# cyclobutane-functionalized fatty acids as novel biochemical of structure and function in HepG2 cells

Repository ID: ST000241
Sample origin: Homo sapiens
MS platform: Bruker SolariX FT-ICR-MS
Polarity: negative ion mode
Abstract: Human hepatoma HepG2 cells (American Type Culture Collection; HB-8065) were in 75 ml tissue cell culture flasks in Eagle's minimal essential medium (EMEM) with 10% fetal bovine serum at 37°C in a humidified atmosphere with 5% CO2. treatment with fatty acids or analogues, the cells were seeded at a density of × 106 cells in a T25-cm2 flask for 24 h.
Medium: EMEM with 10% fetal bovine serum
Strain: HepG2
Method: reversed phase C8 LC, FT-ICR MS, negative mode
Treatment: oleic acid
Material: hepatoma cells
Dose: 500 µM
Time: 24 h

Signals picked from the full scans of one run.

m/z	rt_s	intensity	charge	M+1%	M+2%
1560.028	1569	2.0e5	1	129	-
1524.035	1569	1.6e5	1	92	-
992.659	1569	1.5e5	-	-	-
1018.674	1570	1.9e5	1	55	-
383.265	1570	1.9e5	2	49	-
1471.052	1571	2.3e5	-	-	-
256.192	1571	1.4e5	-	-	-
247.523	1572	7.2e5	-	-	-
1537.031	1572	3.6e5	-	-	-
1556.018	1572	2.5e5	1	99	66
766.475	1572	2.3e5	-	-	-
1050.698	1572	1.9e5	-	-	-
765.510	1573	1.5e5	-	-	-
1510.017	1574	1.2e6	1	93	-
247.523	1574	1.7e6	3	36	-
1484.001	1574	3.4e5	1	93	-
1498.015	1574	1.8e5	-	-	-
1279.777	1574	1.5e5	-	-	-
691.539	1578	2.5e5	-	-	-
262.859	1578	1.3e5	3	53	-
788.526	1579	3.2e6	1	43	11
814.541	1579	5.2e5	-	-	-
238.850	1579	4.4e5	-	-	-
690.494	1579	2.1e5	-	-	-
1507.010	1579	1.6e5	-	-	-
247.523	1581	5.0e6	-	-	-
371.278	1581	7.4e5	-	-	-
747.533	1581	2.1e5	-	-	-
1533.030	1582	6.3e5	-	-	-
148.515	1582	4.2e5	-	-	-
1194.732	1582	5.0e5	1	69	26
1506.005	1582	1.6e5	-	-	-
716.509	1584	1.0e7	1	45	10
1445.044	1584	4.9e5	1	109	-
811.510	1584	2.4e5	-	-	-
1503.049	1584	2.0e5	-	-	-
1509.002	1584	1.9e5	-	-	-
358.270	1584	1.5e5	2	45	-
1460.011	1585	2.7e6	1	88	48
371.265	1585	8.7e5	1	11	-
693.554	1585	6.2e5	1	54	18
238.850	1585	6.2e5	3	41	-
1433.991	1585	2.6e5	1	85	53
641.525	1585	2.3e5	-	-	-
1460.949	1585	1.8e5	-	-	-
1499.020	1585	1.4e5	-	-	-
247.523	1586	5.4e6	3	44	-
1532.026	1586	6.8e5	-	-	-
1487.090	1586	5.4e5	1	56	-
742.594	1586	3.6e5	1	60	-
1730.163	1586	2.8e5	1	97	69
667.540	1586	2.8e5	1	54	-
1168.718	1586	2.5e5	-	-	-
664.576	1586	2.5e5	-	-	-
1528.068	1586	2.3e5	1	64	-
486.727	1586	1.9e5	3	86	-
827.084	1586	1.5e5	-	-	-
724.514	1586	1.3e5	-	-	-
1032.689	1587	1.4e6	1	67	23
743.580	1587	2.8e5	1	38	-
148.716	1587	2.5e5	-	-	-
743.466	1587	2.4e5	-	-	-
1460.077	1587	2.2e5	1	87	-
185.643	1587	1.4e5	-	-	-
742.523	1588	8.6e7	1	45	11
1486.018	1588	8.5e6	1	85	43
371.278	1588	1.2e6	2	44	-
495.398	1588	4.9e5	3	83	-
690.591	1588	3.9e5	1	58	-
1500.031	1588	3.7e5	-	-	-
1705.163	1588	2.7e5	1	57	-
638.562	1588	2.5e5	1	50	-
185.640	1588	1.8e5	-	-	-
371.265	1589	8.8e5	2	40	-
148.515	1589	5.8e5	-	-	-
247.523	1590	5.3e6	3	37	-
1006.675	1590	8.7e5	1	66	29
1447.052	1590	3.4e5	-	-	-
742.427	1590	2.1e5	-	-	-
805.515	1590	2.1e5	-	-	-
371.292	1590	1.9e5	2	56	-
743.601	1590	1.6e5	-	-	-
754.523	1591	5.9e5	1	48	-
1704.164	1591	2.5e5	-	-	-
247.523	1591	5.5e6	3	36	-
1475.026	1591	3.8e5	1	63	-
870.645	1593	6.9e5	1	48	22
1512.032	1593	6.5e5	1	80	44
1501.035	1593	2.9e5	1	92	-
826.089	1593	2.9e5	-	-	-
810.507	1594	4.9e5	-	-	-
1474.023	1594	4.3e5	-	-	-
247.860	1594	1.3e5	-	-	-
844.631	1595	3.5e5	-	-	-
751.517	1595	2.3e5	-	-	-
780.374	1596	8.2e5	1	34	-
751.530	1596	1.4e5	-	-	-
1016.695	1597	7.7e5	1	52	23
840.556	1597	2.3e5	-	-	-
845.635	1598	2.0e5	-	-	-
